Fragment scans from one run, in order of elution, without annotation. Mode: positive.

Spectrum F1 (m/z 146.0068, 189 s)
76.9990	4
79.0218	5
86.0041	8
87.0447	3
107.0003	31
116.0055	100
125.0106	7

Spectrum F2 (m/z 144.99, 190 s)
79.0218	90
84.9604	6
90.9482	3
103.9559	8
104.0088	3
105.9811	7
114.9864	100
116.9096	7
116.9663	2
121.9663	77
122.0193	97
123.9916	84
134.9197	44

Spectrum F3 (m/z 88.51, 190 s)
76.9988	45
77.9885	3
79.0218	8
86.0040	100

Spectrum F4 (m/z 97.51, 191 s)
76.9989	48
79.0218	9
86.0041	100
95.0093	22

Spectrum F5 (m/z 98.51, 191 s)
76.9988	42
77.9993	4
79.0218	8
80.9456	5
81.0704	6
86.0041	100
87.0049	21
90.9480	2
95.0092	21

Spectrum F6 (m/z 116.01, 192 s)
75.0266	52
76.9988	38
79.0218	11
86.0040	100
88.0759	3
93.0370	46
95.0093	27
98.0684	5
107.0002	33
107.9898	6
108.9951	4

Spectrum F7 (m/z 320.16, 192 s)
75.0639	19
76.0645	3
162.9739	3
180.9841	3
190.0439	12
191.0476	9
246.0690	16
247.0737	38
263.0971	44
264.1003	100
320.1634	44

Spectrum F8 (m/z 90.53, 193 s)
76.9988	32
77.9883	8
78.9952	14
79.0183	100
86.0040	98
87.9999	51
88.0052	69
88.0236	24

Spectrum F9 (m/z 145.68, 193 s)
76.9990	4
79.0219	5
86.0038	9
87.0445	9
95.0093	2
107.0002	23
116.0054	100
124.9903	3
125.0105	10

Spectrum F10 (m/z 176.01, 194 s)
76.9988	2
86.0041	3
97.9949	5
107.0002	46
116.0055	100
125.0106	5
137.0017	8
146.0069	10

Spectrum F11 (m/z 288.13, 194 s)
79.0548	2
97.0652	100
113.0421	4
128.0529	7
130.0685	12
146.0632	41
174.0594	4
192.0686	23

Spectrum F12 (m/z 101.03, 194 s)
76.9987	2
77.9967	3
82.0116	59
83.0496	100
86.0041	4
87.0020	30
89.0024	3
90.0241	3
91.0169	2
96.0073	4

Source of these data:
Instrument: Q Exactive
Dose: 10 uM
Method: Q Exactive
Run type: standard
Material: mixture of 137 standard compounds
Title: 137 Standarts QE No Background
